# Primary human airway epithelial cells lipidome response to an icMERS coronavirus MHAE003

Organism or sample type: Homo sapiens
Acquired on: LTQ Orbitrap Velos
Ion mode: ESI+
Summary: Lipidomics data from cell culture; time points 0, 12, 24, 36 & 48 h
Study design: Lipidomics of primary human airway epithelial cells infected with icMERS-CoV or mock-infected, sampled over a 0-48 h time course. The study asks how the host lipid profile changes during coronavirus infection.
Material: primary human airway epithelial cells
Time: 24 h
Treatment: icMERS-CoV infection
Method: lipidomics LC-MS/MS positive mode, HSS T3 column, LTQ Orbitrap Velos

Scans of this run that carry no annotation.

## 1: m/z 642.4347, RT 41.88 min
s > 50 %	519.4489,625.5999
m 15–50 %	501.4903,624.7634,329.3959
w ≤ 15 %	413.4377,623.6976,607.6239,520.1339,584.6700,610.8220,517.5803,597.6609,586.5479

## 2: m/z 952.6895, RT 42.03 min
s > 50 %	255.3196,227.2234
m 15–50 %	935.8049
w ≤ 15 %	227.8354,515.5396,487.4835,531.5980,387.4049,559.5677,299.3601,867.7559

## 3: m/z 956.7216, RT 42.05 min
s > 50 %	255.2821,227.2241
w ≤ 15 %	939.9196,227.9012,387.4572,256.2688,359.3067,299.3028,271.3268,938.9248,836.8101

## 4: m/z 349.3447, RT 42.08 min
s > 50 %	123.1165,111.1166,97.1010,109.1009,95.0854,137.1321
m 15–50 %	121.1008,111.0802,163.1480,125.1321,331.3373,149.1320,151.1475,153.1270

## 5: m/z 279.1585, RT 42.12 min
s > 50 %	205.0774
m 15–50 %	149.0894
w ≤ 15 %	205.7921,261.3163,207.1452,203.0962

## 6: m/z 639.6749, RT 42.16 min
s > 50 %	639.6835,621.7230,583.5901
m 15–50 %	622.6766,581.6996
w ≤ 15 %	565.7328,579.6288,584.3450,576.7461,594.7316,607.5872,551.7107,515.7729,582.7388

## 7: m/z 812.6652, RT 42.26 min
s > 50 %	487.5034
w ≤ 15 %	431.4349,488.3902,627.7059,375.3809,725.7938,794.9493

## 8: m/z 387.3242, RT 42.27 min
s > 50 %	201.1553
w ≤ 15 %	243.2455,173.1293,331.2584,201.8361,369.4277,219.1699,217.2294,149.1145,370.3982,219.8077,177.1926,205.1487,247.2669

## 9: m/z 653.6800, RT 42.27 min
s > 50 %	255.2309
m 15–50 %	621.5072,327.3446
w ≤ 15 %	326.3382,256.2356,328.3471,340.3570,283.2631,245.9938,624.8181,250.1493,117.0559,587.4290,163.2141

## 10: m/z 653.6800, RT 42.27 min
s > 50 %	621.8262,635.8142,329.2738
m 15–50 %	597.5776,595.7089,593.7033,636.7125
w ≤ 15 %	635.1656,330.1295,608.7140,577.6116,598.2286,619.8153,420.8843

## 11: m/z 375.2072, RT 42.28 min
s > 50 %	319.1451,375.2075,263.0828
w ≤ 15 %	135.0802

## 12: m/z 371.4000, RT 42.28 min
s > 50 %	195.0355
m 15–50 %	343.3757,355.0690,285.0090,353.3594,301.3293
w ≤ 15 %	116.9677,268.9477,310.9961,329.0067,203.1421,300.3253,283.3178,353.0427

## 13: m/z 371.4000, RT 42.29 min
s > 50 %	355.2512
w ≤ 15 %	329.2480,356.0921,354.3922,259.2666,203.2176,195.2210,295.0730,311.1243,342.6821,147.1362

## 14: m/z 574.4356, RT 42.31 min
s > 50 %	487.4032,461.5459,556.6598
m 15–50 %	462.5573,555.6594,292.2543,419.5071,517.5852,490.5826,311.3820,537.8395
w ≤ 15 %	538.7906,339.3728,529.5500

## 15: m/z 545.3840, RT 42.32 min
s > 50 %	487.5443,528.6189
m 15–50 %	529.5889,489.6868,527.6700,490.5617
w ≤ 15 %	501.5934,488.5522,308.3093,500.6924,518.6766,221.1640,510.6229,474.7340

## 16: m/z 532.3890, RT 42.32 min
s > 50 %	431.2697,375.2069
m 15–50 %	487.3318
w ≤ 15 %	319.1442

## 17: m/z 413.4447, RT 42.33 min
s > 50 %	380.3868,354.3694
m 15–50 %	149.0601,311.3141,103.0750,367.3764,396.3816,358.3385,378.3697,326.3374,230.1749,302.1448,92.8670,368.3820

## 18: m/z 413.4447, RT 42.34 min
s > 50 %	397.4326
m 15–50 %	341.4010,327.3915
w ≤ 15 %	359.3684,379.3295,337.1686,356.4420,288.2407,218.2694,340.6893,406.1118,373.3004,295.3222,302.3219

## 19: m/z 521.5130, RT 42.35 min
s > 50 %	503.6694
m 15–50 %	210.2181,463.6760
w ≤ 15 %	475.7098,433.6596,211.1596,464.8190,502.6885,407.2130,447.6804,477.6833,138.1727,473.7790,361.3955

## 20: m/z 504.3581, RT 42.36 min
s > 50 %	448.5164
m 15–50 %	485.6921,227.2869
w ≤ 15 %	446.6556,468.6774,282.3195,488.5717,449.5525,445.5154,281.1588,420.3827,416.1158,430.3045,221.1048

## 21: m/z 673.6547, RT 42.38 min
s > 50 %	348.3228,184.0729
w ≤ 15 %	617.3374,561.2798,215.1063,441.2589,627.3944,313.2885,193.0263,204.7761,364.2375,115.0477,316.9847,342.6984

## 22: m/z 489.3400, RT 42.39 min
s > 50 %	377.2131,433.2754,376.2105
m 15–50 %	432.2728
w ≤ 15 %	375.2040,137.0952,320.1479,123.1161,109.1007,326.3347,431.2483,97.1012,121.1013,321.1503

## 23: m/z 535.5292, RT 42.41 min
s > 50 %	479.4632,519.2043
m 15–50 %	517.5950,490.5406,503.2854,281.1349
w ≤ 15 %	489.5902,475.6802,423.2748,499.6067,480.4853,520.0421,299.3455,471.6527

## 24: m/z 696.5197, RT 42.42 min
s > 50 %	364.3682
m 15–50 %	678.6936,333.4149,679.7076
w ≤ 15 %	555.6970,636.6509,184.0962,677.7714,637.5464,598.7132,383.4333,659.8563,661.8068,658.9017

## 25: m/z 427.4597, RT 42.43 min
s > 50 %	409.4602
m 15–50 %	269.2410,371.3367,315.2952
w ≤ 15 %	410.4910,287.2832,367.4203,343.3683,273.3411,357.4198,231.2043,301.3315,259.2948,217.2331

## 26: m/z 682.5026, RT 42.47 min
s > 50 %	196.2252
m 15–50 %	264.3140
w ≤ 15 %	195.0907,664.7276,520.7163,663.7687,665.6160,624.7419,623.5724,493.6880,625.9323,626.6371,646.9509,622.6858

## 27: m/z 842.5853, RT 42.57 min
s > 50 %	184.0728,369.1814
m 15–50 %	370.1850,786.3970,481.2295,362.2760,482.2344,361.2725,383.2538,120.9657,384.2578,730.3348
w ≤ 15 %	181.0243,657.5858

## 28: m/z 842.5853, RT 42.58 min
s > 50 %	824.8593,786.6746,482.4440,657.8688,481.4454
m 15–50 %	808.9685
w ≤ 15 %	728.7938,730.8257,825.8032,688.7885,729.9761,369.3697,806.9369,785.7648

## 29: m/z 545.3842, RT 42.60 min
s > 50 %	489.4218,527.6882
m 15–50 %	526.8145,487.7075,488.5971
w ≤ 15 %	499.6923,509.7705,528.5793,433.4955,486.8575,339.3365,490.1258,535.9566,445.7426

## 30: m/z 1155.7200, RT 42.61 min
s > 50 %	1095.6516,997.9124,900.8940,753.4265,905.3202,474.3735,1112.4523,981.0519,1069.4890
m 15–50 %	1044.1511,446.3997,918.7379,292.2164,970.7595

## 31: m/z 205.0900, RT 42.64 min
s > 50 %	135.1725
m 15–50 %	123.1508
w ≤ 15 %	146.0563,109.1116,130.0258,143.1128

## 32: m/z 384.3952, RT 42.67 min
s > 50 %	323.3299
m 15–50 %	310.3098,366.3706,103.0752
w ≤ 15 %	354.3692,338.3400,272.2923,118.9240,274.0246,233.8216,150.8162,322.9085,259.9085,340.2188

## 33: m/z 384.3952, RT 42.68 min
s > 50 %	103.1340,327.3822,311.1993
m 15–50 %	324.2094,171.1564,342.3734,170.1287,114.1332,312.0428,155.1718,156.1292,314.3533,227.2046,284.3307

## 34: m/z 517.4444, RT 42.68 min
s > 50 %	499.6949
m 15–50 %	461.4663
w ≤ 15 %	500.7502,406.7295,481.6817,457.6673,364.3616,403.6709,485.6650,362.8350,489.7837,501.8000,389.6860,386.6931

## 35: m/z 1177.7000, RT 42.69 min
s > 50 %	886.6106
m 15–50 %	885.6086,884.6055
w ≤ 15 %	1133.7147,1177.7034,1159.6956,724.5576,723.5582,1132.7053,476.1332,638.1891,640.1959,722.5513

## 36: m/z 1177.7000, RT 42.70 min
s > 50 %	886.8595
m 15–50 %	885.9594,884.8684
w ≤ 15 %	1160.0153,887.7290,1134.0432,724.7489

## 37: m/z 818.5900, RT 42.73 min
s > 50 %	800.8441
m 15–50 %	784.8025
w ≤ 15 %	184.1181,633.7897,482.4093,481.3930,782.9321,801.7247,706.8737,704.7130,760.9198,619.7609,664.7368,676.6508

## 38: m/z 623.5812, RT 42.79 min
s > 50 %	511.2592
m 15–50 %	567.3191,623.5888,439.2014,455.1953
w ≤ 15 %	493.2478,355.2761,401.1813,549.3018,100.1115,563.8190,417.3817,143.8200,342.0584

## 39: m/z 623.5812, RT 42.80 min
s > 50 %	286.2920
m 15–50 %	567.4572,547.6500,605.7758
w ≤ 15 %	565.6967,511.4706,606.6720,563.6802,578.6740,287.0305,587.6407,577.7724,549.6057,560.7147

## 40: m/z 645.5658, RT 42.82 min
s > 50 %	558.6483
m 15–50 %	627.7624,628.6284
w ≤ 15 %	587.6746,589.6728,533.6775,609.7987,626.7707,526.6449,572.6058,588.9286,586.7449,532.6373,559.6222

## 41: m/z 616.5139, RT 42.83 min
s > 50 %	598.7027,558.6354,476.5135
m 15–50 %	559.7569,597.6971,599.6936,475.5105,560.6095,141.1124,504.5680,420.4530,557.7040
w ≤ 15 %	501.6704,570.7501

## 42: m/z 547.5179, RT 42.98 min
s > 50 %	530.7158,531.7015
w ≤ 15 %	513.6940,512.7211,529.7570,532.3600,503.5370,514.7362,492.5656,394.7234,533.1611,488.6709,229.0905

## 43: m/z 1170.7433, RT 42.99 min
s > 50 %	879.8813
m 15–50 %	1153.2206,894.0729,999.0651,405.2714,1142.8539,630.8203,911.3499,367.6642,1047.0166,1110.0369
w ≤ 15 %	542.1937,1110.7355,889.1488

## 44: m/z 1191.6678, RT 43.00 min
s > 50 %	261.0274,542.2985,900.5784
m 15–50 %	279.0380,380.2457
w ≤ 15 %	321.0484,1191.6689,170.9958,392.2468,394.2612,1147.6836,452.2686,158.9961,440.2666

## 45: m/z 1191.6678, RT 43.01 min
s > 50 %	900.7866
m 15–50 %	542.4204
w ≤ 15 %	1173.9757,780.7286,882.7756,662.6093,380.3134,901.5854,762.8668,644.5477,1148.1125,988.8317,261.1015,499.3354

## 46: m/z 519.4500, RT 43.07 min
s > 50 %	406.4860
m 15–50 %	407.4638
w ≤ 15 %	251.2921,252.3112,501.6532,502.6849

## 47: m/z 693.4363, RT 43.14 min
s > 50 %	184.0728
m 15–50 %	665.4302
w ≤ 15 %	693.4272,185.0763,525.2379,457.2484,579.3220,581.2991,635.3827,637.3620,401.1850,535.2935,186.0776,124.9996

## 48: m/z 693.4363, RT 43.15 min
s > 50 %	635.5389,637.6421,665.6265,675.6613
m 15–50 %	184.1032,674.7911,581.4797,636.8873
w ≤ 15 %	619.5392,647.6782,185.0392,633.6812,676.6720,657.8334

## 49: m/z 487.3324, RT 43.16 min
s > 50 %	431.4003
w ≤ 15 %	469.5405,432.2715,375.3323,470.4931

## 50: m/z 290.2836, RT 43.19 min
s > 50 %	290.2834
w ≤ 15 %	169.0854

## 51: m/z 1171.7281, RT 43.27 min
s > 50 %	1155.3784,1099.5487,1087.6991,1129.1093,1086.0027
m 15–50 %	1085.3938,1138.2825,824.9589,868.6110,394.7388,710.6895,442.5264,620.5918,874.3738

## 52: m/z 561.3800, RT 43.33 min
s > 50 %	449.5153,543.6337
m 15–50 %	542.6641,407.4973,337.3883,504.7451,503.6790
w ≤ 15 %	505.7075,544.6069,525.7349,515.6854,447.5093,529.7262,500.5938

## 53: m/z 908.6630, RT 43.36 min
s > 50 %	255.2994,227.2425
m 15–50 %	891.8623
w ≤ 15 %	890.9260,515.4691,487.4517,531.4517,559.4952,709.6776,681.6281

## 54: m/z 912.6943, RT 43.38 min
s > 50 %	255.2842,227.1970
w ≤ 15 %	227.8755,895.9164,359.3567,299.3323,387.4111,894.7925,827.7629,256.3160,271.3069,315.3077,825.8806

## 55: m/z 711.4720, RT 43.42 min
s > 50 %	693.7096,655.4507,694.6440
m 15–50 %	692.8171,653.7362,613.6797,476.4265,517.6759,652.6976,314.3577,575.6471,650.9033,475.4823
w ≤ 15 %	599.4686

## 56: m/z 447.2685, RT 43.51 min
s > 50 %	391.3766
w ≤ 15 %	431.2311,392.0656,363.4398,335.4075,418.6823

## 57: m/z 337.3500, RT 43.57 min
s > 50 %	319.3858
m 15–50 %	109.1343,291.3478,267.3227,123.1298,151.1270,193.2281,137.1159
w ≤ 15 %	83.1033,281.3395,245.2822,320.3347,249.2901,235.2876

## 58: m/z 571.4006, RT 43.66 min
s > 50 %	553.6877,552.7088
m 15–50 %	515.5403,514.5768,554.6462,513.5952
w ≤ 15 %	440.6679,563.1111,371.3428,527.6086,534.8584,539.6805,525.7054,497.6674

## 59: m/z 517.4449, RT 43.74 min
s > 50 %	405.4574
w ≤ 15 %	502.6036,406.1117,499.5648,251.2730,461.5322

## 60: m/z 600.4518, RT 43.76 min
s > 50 %	582.7439,513.5659
m 15–50 %	581.7818,583.6050,515.6226,544.6090,558.6149,543.5728,360.4016,487.5599,377.4595
w ≤ 15 %	564.9054,414.4945,540.6876

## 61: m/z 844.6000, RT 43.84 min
s > 50 %	826.8756,659.8578
m 15–50 %	810.8649,730.6948
w ≤ 15 %	808.8649,827.8564,690.8416,732.8855,283.2384,785.8677,742.5729,184.2374,759.7112,724.7654

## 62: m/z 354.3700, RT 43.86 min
s > 50 %	103.1353
m 15–50 %	175.1689,297.0442
w ≤ 15 %	267.1026,175.7906,323.2995,298.3288,111.1509,255.2947,172.1686,137.1756,123.1488

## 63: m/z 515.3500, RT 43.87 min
s > 50 %	459.2922,515.3555
m 15–50 %	458.2892
w ≤ 15 %	403.1957,403.2359,402.2265,457.2854,149.0590,442.3792,443.3816,109.1011

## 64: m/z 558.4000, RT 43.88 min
s > 50 %	457.2854,513.3477
m 15–50 %	446.2524,140.1430
w ≤ 15 %	445.2488,502.3146,401.2222,501.3108,390.1902,389.1874

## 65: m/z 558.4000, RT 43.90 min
s > 50 %	513.5174
w ≤ 15 %	501.4954,540.6616,514.4620,539.6813,446.5234,541.6107

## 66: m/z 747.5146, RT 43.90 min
s > 50 %	184.0728
w ≤ 15 %	185.0766,463.2186,465.2336,634.4867,140.1427,635.4887,687.5782,133.0860,95.0849,170.1520,449.1325,260.9142,462.8051

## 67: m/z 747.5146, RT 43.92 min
s > 50 %	729.7830,184.1132,635.7296,634.6761
m 15–50 %	689.7651,687.7821,729.0497,730.8005,649.7762,606.7562,736.4264
w ≤ 15 %	715.8716,535.4357,185.0669

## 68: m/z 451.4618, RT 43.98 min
s > 50 %	99.1388
m 15–50 %	395.4612,434.6780
w ≤ 15 %	393.6965,419.6837,415.6689,183.2292,435.4464,169.1906,405.6911,109.0982,138.1158,111.1147,409.6667

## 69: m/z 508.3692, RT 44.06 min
s > 50 %	490.6668
m 15–50 %	489.6597
w ≤ 15 %	462.6660,471.7084,476.7087,461.7139,433.6594,460.6910,493.7058,184.2180,193.1949,420.7215,444.7085,185.2340

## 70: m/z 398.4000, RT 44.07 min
s > 50 %	146.0830
m 15–50 %	381.4551
w ≤ 15 %	342.3814,325.3645,128.0945,243.2480

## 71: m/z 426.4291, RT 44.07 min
s > 50 %	215.1060,408.4551,216.1095
w ≤ 15 %	408.3838,368.3511,326.3782,398.3452,203.1064,380.3861,114.0912,142.0860,204.1085,384.3317,97.1011

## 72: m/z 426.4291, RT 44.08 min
s > 50 %	215.1197,409.4521,216.2300
m 15–50 %	407.7411
w ≤ 15 %	394.4740,367.4546,369.4368,217.2013,314.3611,203.2032,228.2156,142.1741,339.4225,267.9066

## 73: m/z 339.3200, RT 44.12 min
s > 50 %	171.1551,157.0877,143.1584,181.1955
m 15–50 %	177.1947,282.6896,270.1215

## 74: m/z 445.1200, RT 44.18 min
s > 50 %	429.3072
w ≤ 15 %	389.4257,341.1995,149.1275,398.7329,307.3604,263.2643

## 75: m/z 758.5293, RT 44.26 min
s > 50 %	573.7136,184.1240
m 15–50 %	617.7268,740.6704,503.2253,281.1837,429.1870
w ≤ 15 %	699.7261,646.7010,741.6501,644.5217,698.8019,616.6865,415.2926

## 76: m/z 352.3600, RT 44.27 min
s > 50 %	198.2314,111.0816,97.0895,316.7177
m 15–50 %	125.1013,137.1506,170.1986,83.0810,81.0947,135.1640,149.1539,165.1628,336.7240,318.3272

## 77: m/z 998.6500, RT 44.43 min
s > 50 %	980.9679
m 15–50 %	887.1221,981.9402
w ≤ 15 %	962.8931,818.9152,493.7377,913.7479,939.1354,511.7792,967.0729,828.7722,793.0691,494.7080,878.8855

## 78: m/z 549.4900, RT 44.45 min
s > 50 %	493.4347
w ≤ 15 %	531.7386,494.0650,530.7354,437.4129,475.7078,489.6656,532.7857,513.7419

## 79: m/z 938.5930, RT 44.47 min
s > 50 %	853.7749
m 15–50 %	921.0967
w ≤ 15 %	826.0894,921.9126,854.8542,920.2833,851.8893,877.9391,880.9641,902.9357,753.9561,878.9590,691.7731,791.8422

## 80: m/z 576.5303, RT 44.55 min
s > 50 %	464.5544
w ≤ 15 %	352.4058,558.6910,309.3454,465.4972,557.6716,517.6558,559.6588,520.6556,518.7156,197.1945,516.6296

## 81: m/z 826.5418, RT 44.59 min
s > 50 %	808.8120,184.1457
m 15–50 %	714.7957,713.8328,641.8118
w ≤ 15 %	739.7734,767.8966,809.8019,601.7426,792.8746,513.7487,766.7819,602.8284,685.7216

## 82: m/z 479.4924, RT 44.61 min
s > 50 %	140.1418
m 15–50 %	461.6669,462.6655
w ≤ 15 %	460.6576,419.6514,123.1544,447.7056,421.6625,435.6790,420.6813,418.7398,450.7236,449.6875,432.7146

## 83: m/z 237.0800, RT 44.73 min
s > 50 %	195.0899
w ≤ 15 %	154.1445,177.1674,220.2714,135.0187

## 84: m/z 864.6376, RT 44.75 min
s > 50 %	255.2955
m 15–50 %	847.8502
w ≤ 15 %	256.0388,846.9775,805.7793,515.5419,487.5534,787.7990,485.4530,681.7744,722.7102,531.6183,637.5891,559.6586

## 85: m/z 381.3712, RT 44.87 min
s > 50 %	325.3357
m 15–50 %	269.2775,353.4272
w ≤ 15 %	326.0797,255.3224,364.4219,123.1532,223.2304,270.0902,171.1335,352.7419,265.3345,195.2064,213.2544

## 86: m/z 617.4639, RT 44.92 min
s > 50 %	599.7025
m 15–50 %	561.4322,559.6875,557.5873,581.6990
w ≤ 15 %	600.7415,562.2292,505.5494,543.6642,475.4595,571.8438,529.7650,598.8351,427.6615

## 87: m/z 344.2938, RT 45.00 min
s > 50 %	330.3932,325.8322
m 15–50 %	309.3784,286.2508,243.2675,175.1534,310.2993
w ≤ 15 %	335.0930,217.2004,232.1994,280.1122,201.2578

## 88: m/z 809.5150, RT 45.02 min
s > 50 %	184.0728
w ≤ 15 %	255.2305,146.9815,283.2626,185.0767,227.1997,284.2679,541.4178,665.4111,724.4924,133.0854,106.9160,311.2922,95.0851

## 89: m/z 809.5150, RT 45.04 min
s > 50 %	724.6946,750.7581,800.8069,791.7390,792.5262,255.2908
m 15–50 %	283.3250,749.7633,184.1370,668.6829,751.9697,256.3057,663.9156,626.8893

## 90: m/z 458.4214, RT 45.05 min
s > 50 %	402.4353,444.4633,441.4963
m 15–50 %	401.4576
w ≤ 15 %	428.6654,352.6901,189.1802,174.2160,414.6620,423.4605,450.0833,445.4377,233.2878,394.7716

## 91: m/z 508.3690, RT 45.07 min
s > 50 %	491.5751,452.4598
m 15–50 %	472.6897,451.5006,433.5227,461.8339,419.8541,493.7579,137.9798,460.7254,480.7364,478.5632,354.7187,396.4384
